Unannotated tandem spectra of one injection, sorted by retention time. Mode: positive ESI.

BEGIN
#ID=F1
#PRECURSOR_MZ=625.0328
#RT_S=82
mz	Rel. Int. %
331.9530	3
351.9594	2
393.9702	6
413.9759	3
415.9732	4
455.9876	3
475.9922	3
477.9887	8
478.9964	2
540.0058	16
541.0072	4
558.0163	6
622.0278	100
623.0308	36
END

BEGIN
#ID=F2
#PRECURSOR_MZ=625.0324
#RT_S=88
mz	Rel. Int. %
289.9417	3
331.9538	3
393.9694	4
413.9762	4
415.9724	3
455.9872	5
475.9917	4
477.9908	7
540.0056	16
541.0081	5
558.0149	6
622.0284	100
623.0309	38
END

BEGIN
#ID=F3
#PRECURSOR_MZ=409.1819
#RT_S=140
mz	Rel. Int. %
131.0452	7
136.0642	14
161.0562	6
171.1189	8
184.0714	8
194.9864	9
209.0682	8
217.0771	8
223.0911	11
230.1095	10
241.1488	13
249.1099	9
251.1143	10
252.1206	7
278.1629	20
279.1675	15
280.1807	8
300.2652	9
306.0243	9
335.1333	8
337.8073	8
409.1818	100
END

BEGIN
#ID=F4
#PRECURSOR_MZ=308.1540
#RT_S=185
mz	Rel. Int. %
97.0673	41
107.0870	66
121.1021	52
133.1003	40
153.0884	39
157.0974	53
159.0645	52
161.0481	38
169.1011	41
173.1004	38
186.1025	41
191.0714	55
203.1368	58
209.0114	39
209.0975	54
220.0477	39
227.0651	42
247.1332	41
249.0958	63
264.1039	38
289.1383	47
308.1511	100
END

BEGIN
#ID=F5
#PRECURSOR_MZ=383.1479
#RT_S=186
mz	Rel. Int. %
109.0664	10
111.0486	11
133.0997	9
137.0986	9
149.0600	10
150.0647	22
151.0691	17
189.1268	11
193.0862	10
195.0615	9
225.1252	14
237.0424	10
239.8993	9
248.1387	61
249.1417	100
250.1427	16
259.0590	10
323.1481	10
351.1795	9
365.1907	9
381.1913	28
381.2250	25
END

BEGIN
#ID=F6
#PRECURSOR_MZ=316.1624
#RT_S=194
mz	Rel. Int. %
95.0512	4
95.0881	5
103.0561	5
105.0712	20
107.0502	100
107.0867	5
108.0541	10
123.0839	7
125.0974	4
131.0556	4
133.0651	64
134.0678	6
141.0571	4
149.1014	4
179.1088	4
182.1304	4
186.1460	6
203.1794	5
225.0820	5
233.1286	5
237.0927	8
238.0927	5
END

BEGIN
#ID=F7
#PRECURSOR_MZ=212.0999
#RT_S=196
mz	Rel. Int. %
77.0458	5
79.0574	7
105.0344	100
105.0697	10
106.0389	11
107.0872	4
117.0854	5
120.0910	6
121.1005	4
126.1003	5
129.0674	4
133.9545	4
135.0811	4
149.0591	33
150.0830	4
192.0610	5
195.0694	4
END

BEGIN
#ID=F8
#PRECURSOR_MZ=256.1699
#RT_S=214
mz	Rel. Int. %
79.0504	4
93.0698	5
101.0531	5
105.0639	6
128.0634	6
130.0715	6
133.1051	9
143.1035	5
149.0214	5
149.1303	5
151.1145	5
152.0620	26
153.0649	10
159.1175	5
165.0688	29
166.0753	9
167.0869	100
168.0889	14
170.1077	5
203.1003	5
205.1288	5
254.0503	5
END

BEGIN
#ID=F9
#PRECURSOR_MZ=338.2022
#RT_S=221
mz	Rel. Int. %
93.0717	28
95.0872	25
96.0148	27
99.0425	28
109.0695	27
127.0482	25
137.0652	25
142.0952	24
149.0974	37
153.0982	28
167.0721	23
172.0547	25
179.0718	28
181.0863	46
189.1316	24
208.1116	26
248.0945	25
256.0603	29
279.1488	24
305.1365	26
320.1985	24
338.2036	100
END

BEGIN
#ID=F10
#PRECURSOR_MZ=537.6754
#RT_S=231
mz	Rel. Int. %
87.0458	37
89.0608	39
124.0828	46
133.0876	90
137.0581	34
149.0991	39
153.0863	35
173.1364	37
175.0993	32
177.1139	41
179.1090	40
243.1224	32
251.1664	42
267.1526	36
293.1775	36
309.1120	32
309.1850	38
311.1811	40
376.1533	41
447.1757	34
535.2899	100
535.3221	90
END

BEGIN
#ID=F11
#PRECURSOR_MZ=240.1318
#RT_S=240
mz	Rel. Int. %
77.0396	9
91.0517	4
91.0672	6
94.0463	5
103.0568	5
105.0350	100
105.0727	10
106.0368	11
107.0952	3
112.9932	5
155.0393	5
163.0741	15
166.0748	5
196.9939	6
END

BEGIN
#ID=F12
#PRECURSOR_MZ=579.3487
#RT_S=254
mz	Rel. Int. %
121.0582	8
123.0809	10
149.0601	9
166.0960	8
183.1021	10
249.1445	9
251.1696	11
289.1584	10
335.1828	8
337.2002	8
363.2150	9
379.2152	11
421.2128	8
421.2419	9
435.2318	7
437.2492	8
521.2902	8
523.3169	8
563.3474	8
577.2643	8
577.3325	37
579.3466	100
END

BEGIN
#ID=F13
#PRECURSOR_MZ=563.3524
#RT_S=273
mz	Rel. Int. %
125.0996	9
131.0816	9
135.1344	9
143.1127	12
152.0705	10
153.0913	12
161.1003	10
253.1049	12
265.1133	12
267.1555	9
394.2044	9
423.2707	9
429.2505	9
448.1734	10
461.2870	10
471.3440	10
491.2975	10
507.3294	10
545.3357	12
547.3614	13
561.3386	39
563.3537	100
END

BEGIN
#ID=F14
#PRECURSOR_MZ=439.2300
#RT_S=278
mz	Rel. Int. %
105.0708	8
111.0799	9
139.0736	7
139.1117	17
149.0978	10
156.0135	10
167.0177	7
175.0845	7
182.0337	7
205.0572	7
209.1096	8
227.1255	9
229.1482	8
231.0590	7
246.1516	7
267.1221	15
273.1849	8
303.0819	9
436.2707	24
437.2481	7
437.2784	13
439.2293	100
END

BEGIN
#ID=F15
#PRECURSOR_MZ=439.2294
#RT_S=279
mz	Rel. Int. %
91.0557	16
93.0741	11
99.0413	11
108.0471	12
109.0641	11
121.0992	18
123.1193	11
133.1009	20
139.1108	20
147.1189	10
163.1186	10
189.0947	15
193.1219	11
199.0618	11
205.1272	10
231.0772	10
246.1461	10
267.1248	15
275.1469	10
436.2287	10
437.2771	11
439.2298	100
END

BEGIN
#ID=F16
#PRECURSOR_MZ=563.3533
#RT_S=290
mz	Rel. Int. %
107.0881	11
133.1001	7
137.0986	7
151.0751	7
176.9884	7
214.1181	7
227.1265	13
251.1249	11
260.1456	7
347.1897	8
349.1972	10
375.1805	7
377.2315	8
407.2037	11
415.2361	14
445.2506	12
447.2667	13
503.2957	8
505.3189	13
545.2569	8
561.3381	46
563.3547	100
END

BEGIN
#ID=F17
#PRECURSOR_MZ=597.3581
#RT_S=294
mz	Rel. Int. %
121.0663	7
125.0955	15
131.0840	11
137.0977	9
153.0861	9
155.1086	7
181.0517	8
209.1209	8
211.0951	10
260.1744	7
267.1250	8
387.2323	10
407.2398	9
409.2218	9
423.2013	7
427.2108	9
464.2661	8
511.3302	8
541.3369	10
561.3139	8
595.3392	15
597.3596	100
END

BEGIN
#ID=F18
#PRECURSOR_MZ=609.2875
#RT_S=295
mz	Rel. Int. %
83.0897	9
97.0654	8
151.1132	10
157.0891	8
189.1186	7
209.0792	24
211.0943	10
213.1615	8
217.1281	7
227.1274	18
245.1393	9
263.0831	8
293.1412	9
381.1830	7
421.1816	10
423.1962	21
424.1968	8
431.2045	11
435.1975	11
493.2699	9
606.3558	15
609.2874	100
END

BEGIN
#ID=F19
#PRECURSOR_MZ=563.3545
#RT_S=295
mz	Rel. Int. %
123.0412	13
125.1004	16
143.0842	10
155.1086	10
163.1147	9
189.1141	9
199.1456	12
213.1097	12
217.1210	9
227.1275	10
363.2130	14
369.2285	10
377.1968	9
379.1872	10
384.2955	9
419.2415	9
446.2518	9
447.2758	20
505.3051	12
561.2899	14
561.3387	46
563.3538	100
END

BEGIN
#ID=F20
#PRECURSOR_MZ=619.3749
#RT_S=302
mz	Rel. Int. %
125.9935	9
227.1284	10
269.9377	8
289.9435	10
311.9483	7
331.9530	19
333.9474	8
351.9603	12
373.9666	8
393.9698	18
413.9761	15
415.9720	13
455.9869	21
457.9829	11
475.9931	20
477.9886	37
478.9810	8
540.0055	100
541.0093	11
558.0171	22
617.3577	10
619.3784	10
END

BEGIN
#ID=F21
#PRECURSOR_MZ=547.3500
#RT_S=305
mz	Rel. Int. %
109.0631	43
123.0420	41
125.1005	33
137.0557	33
137.0977	41
155.0738	33
155.1061	44
165.1280	35
179.1055	59
183.1326	40
195.1028	55
217.1433	46
227.1303	93
245.1380	48
249.1114	45
287.1975	41
347.1772	47
431.2744	69
433.2921	39
489.3060	52
531.3604	36
545.3400	100
END

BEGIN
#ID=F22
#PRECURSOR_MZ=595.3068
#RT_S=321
mz	Rel. Int. %
97.0997	19
123.0790	14
125.0977	13
131.0882	9
137.1000	11
181.0837	10
183.1020	14
184.0762	11
189.1095	13
211.0961	10
221.1155	10
227.1277	14
265.1411	11
268.1690	10
307.1848	11
369.2411	9
387.2320	10
407.2108	28
437.2139	11
593.3333	15
593.3715	17
595.3092	100
END

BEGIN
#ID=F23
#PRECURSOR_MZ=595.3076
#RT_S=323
mz	Rel. Int. %
153.0901	9
165.0939	8
167.1092	8
181.0863	8
211.0938	11
223.0920	10
225.1083	8
227.1305	11
243.0372	7
284.1548	8
291.1530	9
291.1903	7
367.2404	7
393.2310	10
407.2038	18
423.2065	11
437.2138	13
438.2116	8
438.2466	7
593.3267	19
593.4016	8
595.3101	100
END

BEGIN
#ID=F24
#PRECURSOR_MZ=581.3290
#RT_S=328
mz	Rel. Int. %
93.0713	10
95.0503	12
109.1027	9
123.0411	10
125.0973	19
153.0905	12
195.0994	25
207.1024	12
227.1324	15
229.1333	11
241.1811	11
249.1486	12
267.1565	14
371.2426	11
393.2243	53
394.2297	16
399.2303	14
409.2198	24
421.2218	22
560.3235	11
579.3447	18
581.3279	100
END

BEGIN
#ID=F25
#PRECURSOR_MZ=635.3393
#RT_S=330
mz	Rel. Int. %
109.1011	21
111.0851	14
119.0865	16
135.1168	14
140.1150	14
189.1096	17
190.1147	12
227.1279	25
233.1300	14
249.1085	19
275.1568	19
281.1917	12
349.2044	14
361.1973	14
409.2191	17
425.2476	13
475.2249	19
597.3401	14
599.3466	20
632.4037	21
633.3757	31
635.3419	100
END

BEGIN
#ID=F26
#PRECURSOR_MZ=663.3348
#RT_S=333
mz	Rel. Int. %
125.0990	6
147.1182	4
163.1130	5
165.0925	5
177.0917	6
184.0741	7
189.1137	7
193.1298	5
211.0944	6
227.1324	16
249.1107	15
349.1858	5
351.2195	4
415.2263	5
437.2172	10
453.2496	7
475.2309	13
476.2303	11
477.2609	7
661.3757	4
661.4213	5
663.3328	100
END

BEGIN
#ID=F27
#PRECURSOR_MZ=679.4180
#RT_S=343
mz	Rel. Int. %
121.0663	5
125.0937	6
149.0979	5
151.1143	5
153.0544	5
173.1180	4
184.0734	8
207.1374	5
211.0936	4
223.1307	7
227.1293	4
232.1503	6
249.1068	4
367.2064	4
415.2342	5
479.2952	4
481.2154	4
491.3062	7
622.3312	4
677.3509	6
677.4036	19
679.4152	100
END

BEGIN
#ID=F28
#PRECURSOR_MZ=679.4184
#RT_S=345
mz	Rel. Int. %
119.0893	11
125.0975	14
141.0501	9
147.1154	11
149.0953	11
153.0913	11
159.0824	12
184.0734	12
185.1340	12
187.1146	14
189.0939	10
212.1026	9
227.1246	10
245.1373	15
293.2158	15
309.1642	12
349.2024	9
397.2133	13
437.2487	11
515.3125	12
677.3664	100
679.4189	92
END

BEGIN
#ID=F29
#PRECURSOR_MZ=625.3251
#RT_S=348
mz	Rel. Int. %
289.9429	2
331.9537	3
351.9612	3
371.9738	2
393.9696	5
413.9776	3
415.9707	4
437.2161	2
455.9870	5
457.9824	3
475.9925	4
477.9890	7
478.9828	2
540.0054	19
541.0068	6
558.0157	8
559.0204	3
622.0287	100
623.0309	40
623.3382	3
623.3814	2
625.3175	7
END

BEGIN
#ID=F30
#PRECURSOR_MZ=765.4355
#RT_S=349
mz	Rel. Int. %
125.0963	13
137.0977	11
184.0776	9
211.0932	10
227.1262	8
245.1435	13
261.2226	7
267.1589	10
277.2102	9
296.2071	8
351.2144	11
398.2160	12
415.2291	16
416.2305	8
437.2096	16
441.2448	9
543.3232	8
555.3613	8
577.3379	15
607.3472	8
763.4319	26
765.4376	100
END

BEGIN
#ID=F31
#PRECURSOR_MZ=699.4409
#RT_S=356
mz	Rel. Int. %
91.0501	4
107.0868	5
107.1211	4
109.1100	4
121.0620	4
142.0900	4
181.1589	4
223.0951	4
227.1352	5
239.1844	4
251.2046	4
286.1221	4
303.3097	4
342.2913	4
397.2331	4
401.2239	6
437.2508	6
511.3351	5
605.4265	12
681.4297	6
697.4213	10
699.4402	100
END

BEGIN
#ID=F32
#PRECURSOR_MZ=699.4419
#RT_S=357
mz	Rel. Int. %
105.0691	6
134.0832	6
145.1026	6
153.0897	13
159.1191	7
163.1122	7
184.0747	6
188.1511	6
223.1388	8
227.1265	9
245.1405	7
303.1649	6
347.2015	7
370.2248	6
387.2725	7
389.2561	6
397.2314	8
511.3410	6
605.4252	9
697.3228	6
697.4293	20
699.4433	100
END

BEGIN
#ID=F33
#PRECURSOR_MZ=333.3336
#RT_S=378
mz	Rel. Int. %
91.0554	99
92.0630	9
104.0606	4
108.0215	7
117.0706	16
119.0869	100
120.0919	9
133.1049	6
151.1118	6
212.2389	22
214.2518	7
237.2110	6
240.2673	79
241.2739	19
331.2056	4
333.3321	9
END

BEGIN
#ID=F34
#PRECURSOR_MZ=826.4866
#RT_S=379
mz	Rel. Int. %
125.0982	4
153.0938	4
163.0626	5
171.1022	6
187.1097	5
189.1127	15
195.0976	4
211.1310	5
227.1270	79
228.1317	7
245.1384	100
246.1416	13
313.2205	5
313.2732	63
314.2775	14
339.2125	4
453.2466	3
483.3677	36
484.3681	18
485.3706	4
623.3356	3
723.4253	3
END

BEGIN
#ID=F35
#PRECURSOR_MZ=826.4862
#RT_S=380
mz	Rel. Int. %
119.0893	10
123.0817	15
136.0783	10
151.1118	11
189.1113	14
195.0504	12
209.1036	10
227.1282	52
228.1345	16
245.1389	100
246.1419	11
313.2719	76
314.2741	11
361.2030	11
380.2155	10
451.3119	16
471.2332	13
483.3695	33
522.3815	11
776.5029	13
823.5416	12
824.4874	10
END

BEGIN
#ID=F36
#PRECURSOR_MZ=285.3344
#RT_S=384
mz	Rel. Int. %
81.0716	34
94.0636	25
95.0861	25
97.0652	28
107.0860	30
121.0663	31
125.0626	31
133.1026	42
146.1038	27
197.1335	31
200.1197	28
225.2209	21
227.1316	29
237.1038	25
268.1360	34
285.3366	100
END

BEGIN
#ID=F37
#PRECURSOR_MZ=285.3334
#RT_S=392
mz	Rel. Int. %
105.0719	14
136.1271	13
181.1267	15
202.1277	14
205.0630	14
209.0950	16
234.1600	16
285.3331	100
END

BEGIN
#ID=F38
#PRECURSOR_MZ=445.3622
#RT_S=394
mz	Rel. Int. %
89.0592	3
151.0750	2
324.3227	4
369.2947	3
443.3331	100
443.3968	5
END

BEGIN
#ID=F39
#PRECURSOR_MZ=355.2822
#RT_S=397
mz	Rel. Int. %
106.0795	4
111.0436	5
123.0906	5
195.0838	5
223.0147	7
245.2249	4
353.3521	28
355.2815	100
END

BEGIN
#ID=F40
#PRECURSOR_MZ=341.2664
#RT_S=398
mz	Rel. Int. %
95.0823	7
109.1130	6
121.0992	6
135.1136	6
147.1187	8
162.1434	7
207.0841	6
233.0665	5
251.0753	6
261.1905	7
280.2651	5
296.2975	12
303.1085	6
339.2204	7
341.2660	100
END

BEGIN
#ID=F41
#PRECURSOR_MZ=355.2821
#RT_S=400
mz	Rel. Int. %
76.9451	5
101.0250	6
109.0676	5
109.1005	6
129.0784	7
211.1792	5
273.2540	5
324.3276	5
325.3301	6
353.3513	24
355.2812	100
END

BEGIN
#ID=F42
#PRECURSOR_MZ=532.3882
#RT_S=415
mz	Rel. Int. %
107.0882	12
123.1171	19
177.1607	13
184.1004	13
195.1005	13
227.1309	15
233.1143	35
234.1138	19
235.1299	17
245.1379	13
255.0923	18
255.1145	13
258.9329	13
263.1639	16
297.3290	13
321.2390	31
339.2397	21
359.2000	13
382.2219	16
495.3632	19
529.2847	13
532.3859	100
END

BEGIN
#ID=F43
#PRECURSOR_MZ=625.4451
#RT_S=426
mz	Rel. Int. %
89.0619	6
133.0851	7
177.1113	4
229.1602	3
289.9409	4
311.2932	27
312.2987	5
331.9529	3
343.2576	3
351.9630	4
393.9708	8
419.3272	3
437.3420	4
438.3443	4
455.9901	4
475.9907	5
477.9861	6
540.0046	14
541.0051	6
558.0157	3
622.0291	100
623.0305	36
END

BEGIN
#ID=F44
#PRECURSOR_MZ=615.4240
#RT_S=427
mz	Rel. Int. %
89.0621	9
133.0875	16
149.0893	6
165.0882	9
177.1105	16
183.1199	7
188.1075	13
217.1096	8
243.1274	8
263.2125	7
271.1777	7
311.2947	66
312.2688	10
312.2977	17
317.1684	11
321.1636	10
355.3156	7
425.3442	8
485.3102	8
523.2697	7
574.3784	8
615.4224	100
END

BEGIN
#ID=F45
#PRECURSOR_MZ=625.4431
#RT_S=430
mz	Rel. Int. %
89.0615	4
177.1117	3
217.1560	3
289.9450	5
311.2965	4
331.9547	3
393.3505	3
393.9661	6
394.9703	3
411.3607	5
413.9773	4
415.9753	3
419.3320	3
455.9884	5
475.9931	5
477.9890	7
540.0063	15
541.0073	8
542.0082	3
558.0206	3
622.0279	100
623.0300	43
END

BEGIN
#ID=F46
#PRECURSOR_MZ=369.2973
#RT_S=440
mz	Rel. Int. %
81.0709	5
95.0515	3
111.1150	4
236.0778	4
324.2884	4
324.3266	25
325.3277	9
336.2209	4
369.2969	100
END

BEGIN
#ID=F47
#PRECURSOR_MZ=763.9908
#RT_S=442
mz	Rel. Int. %
133.0858	12
184.0704	7
193.1231	5
195.1228	6
245.1442	7
267.1233	7
283.1773	6
305.1589	10
311.2938	100
311.3524	6
312.2965	18
314.2307	6
327.2155	6
349.1899	6
375.1985	7
377.3051	6
525.2942	6
639.3874	5
646.4515	6
677.6755	7
760.5004	9
761.4698	9
END

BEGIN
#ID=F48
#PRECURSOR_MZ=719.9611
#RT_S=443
mz	Rel. Int. %
89.0620	14
113.0582	6
133.0845	7
167.1094	7
184.0735	8
193.0809	8
199.0967	8
221.1387	6
227.1304	8
250.1169	8
261.1326	9
283.1723	6
311.2434	7
311.2943	100
312.2974	20
375.2006	8
419.2301	8
437.2444	7
663.4787	6
716.4592	11
717.4678	12
718.4579	10
END

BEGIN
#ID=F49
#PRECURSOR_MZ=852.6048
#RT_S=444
mz	Rel. Int. %
109.1006	3
116.1179	2
117.0934	2
117.1135	2
125.0983	1
133.0869	3
143.1511	2
144.0866	2
151.1077	2
189.1185	2
227.1252	2
284.2643	2
285.2673	2
311.2906	3
791.5366	2
849.4785	2
849.5443	3
849.6084	2
850.5036	2
850.5391	2
850.5839	2
852.6067	100
END

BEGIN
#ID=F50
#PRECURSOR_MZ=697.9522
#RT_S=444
mz	Rel. Int. %
77.0326	8
95.0887	12
123.1216	8
133.0891	24
153.0915	8
167.1096	14
195.0979	9
211.0955	9
217.1033	13
221.1436	9
227.1297	24
231.1410	10
283.2624	10
295.1117	8
311.2954	100
312.2977	12
392.2147	8
399.2264	9
403.2479	10
617.4566	12
618.4659	10
695.4470	20
END

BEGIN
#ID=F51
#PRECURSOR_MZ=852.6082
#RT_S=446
mz	Rel. Int. %
381.1918	1
849.5392	1
850.4203	1
850.5619	1
850.6127	1
852.6093	100
END

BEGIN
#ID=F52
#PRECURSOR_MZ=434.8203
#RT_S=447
mz	Rel. Int. %
85.0306	68
93.0678	60
98.1239	57
107.0876	47
109.0840	60
119.0893	58
125.0942	64
137.1327	60
161.1294	45
199.1182	62
205.0888	58
209.1297	57
261.0684	58
290.0532	58
311.2141	45
316.9973	66
331.2194	58
341.3070	100
359.3398	57
369.2617	45
372.2408	45
375.3156	60
END

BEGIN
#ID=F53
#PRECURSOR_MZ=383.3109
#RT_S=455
mz	Rel. Int. %
97.0656	6
121.0991	9
129.0535	6
159.1147	6
176.1521	9
185.1095	9
265.1024	6
284.2957	6
305.1299	8
331.1888	6
335.3383	4
381.1914	6
381.3617	6
383.3122	100
END

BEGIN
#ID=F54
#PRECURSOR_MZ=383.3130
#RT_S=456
mz	Rel. Int. %
95.0869	3
129.0542	3
149.0965	4
163.1505	5
171.1180	3
175.1439	4
183.0641	5
191.0654	3
193.0806	4
213.1312	4
279.1782	4
296.3372	4
383.3131	100
END

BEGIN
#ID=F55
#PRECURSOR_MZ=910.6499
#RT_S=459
mz	Rel. Int. %
173.1546	1
910.6512	100
END

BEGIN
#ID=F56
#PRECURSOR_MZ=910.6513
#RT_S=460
mz	Rel. Int. %
117.0914	1
173.1542	1
381.2992	1
523.3603	1
907.5682	1
907.6979	1
908.7081	1
910.6504	100
END

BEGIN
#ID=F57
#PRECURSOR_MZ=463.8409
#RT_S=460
mz	Rel. Int. %
95.0920	71
107.0854	59
117.0941	84
123.1204	59
127.1147	66
132.0891	57
141.0572	59
184.0977	62
195.0727	60
239.1597	60
291.2142	78
297.2191	60
301.0664	60
313.2769	59
329.2391	76
339.2217	98
349.1859	62
371.2429	100
411.3130	62
427.3111	66
429.3457	71
447.3103	62
END

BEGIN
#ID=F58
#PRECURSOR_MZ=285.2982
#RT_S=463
mz	Rel. Int. %
83.0866	24
88.0797	41
93.0718	21
95.0871	29
102.0915	46
111.0877	25
116.1076	48
119.0850	21
122.1117	34
130.1240	20
131.1317	24
135.1207	21
144.1435	17
146.0654	24
186.1881	17
200.1988	20
214.2137	16
228.2334	32
229.1501	19
285.2993	100
END

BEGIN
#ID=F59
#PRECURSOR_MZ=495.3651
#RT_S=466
mz	Rel. Int. %
113.0558	6
115.1121	11
117.0726	5
137.0959	12
140.0703	5
153.1136	5
173.1574	9
193.0864	5
277.2255	6
323.1466	8
369.2715	5
371.2419	7
406.2440	5
427.2970	7
429.2789	6
445.3193	7
457.3766	6
463.3385	8
487.3231	8
493.3506	6
493.5518	7
495.3620	100
END

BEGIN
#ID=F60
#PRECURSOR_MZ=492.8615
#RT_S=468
mz	Rel. Int. %
115.1110	34
117.0930	65
173.1547	100
175.1338	29
231.1950	26
233.1736	23
255.1568	21
311.2159	21
313.2764	20
369.2625	24
371.2391	46
387.2681	24
389.2474	39
390.2529	24
427.3030	27
429.2827	26
447.2948	29
485.3495	21
487.3221	42
488.3307	20
491.3318	23
END

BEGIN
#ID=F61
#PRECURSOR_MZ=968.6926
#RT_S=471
mz	Rel. Int. %
115.1127	1
173.1541	2
231.1947	1
964.6302	1
965.6251	1
966.6404	1
968.6932	100
END

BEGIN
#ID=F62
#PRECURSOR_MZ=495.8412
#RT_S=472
mz	Rel. Int. %
95.0863	5
109.1006	3
111.0896	5
149.1396	3
167.0694	3
171.1168	4
173.1530	12
183.1371	3
217.1419	4
311.2196	7
313.2034	3
329.2267	4
369.2616	7
371.2414	5
387.2776	8
389.2521	6
427.3083	4
446.3151	4
447.2950	4
481.3840	4
494.3034	5
495.8413	100
END

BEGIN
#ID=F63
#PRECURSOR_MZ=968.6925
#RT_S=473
mz	Rel. Int. %
116.1131	1
117.0951	1
119.0980	1
138.0952	1
174.1568	5
191.0991	1
221.1352	2
232.1987	2
233.1486	1
283.2581	1
308.2265	2
311.2951	2
312.2946	2
507.3752	1
537.3632	1
553.3359	1
571.3514	1
592.3085	1
964.7369	2
965.6215	1
965.6656	2
968.6915	100
END

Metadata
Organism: Homo sapiens
Instrument: maXis
Material: hand skin swab
Extract: methanol 100%
Side: Left
Time: lab visit
Method: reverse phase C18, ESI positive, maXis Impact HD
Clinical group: transplant recipients, chronic illness
Treatment: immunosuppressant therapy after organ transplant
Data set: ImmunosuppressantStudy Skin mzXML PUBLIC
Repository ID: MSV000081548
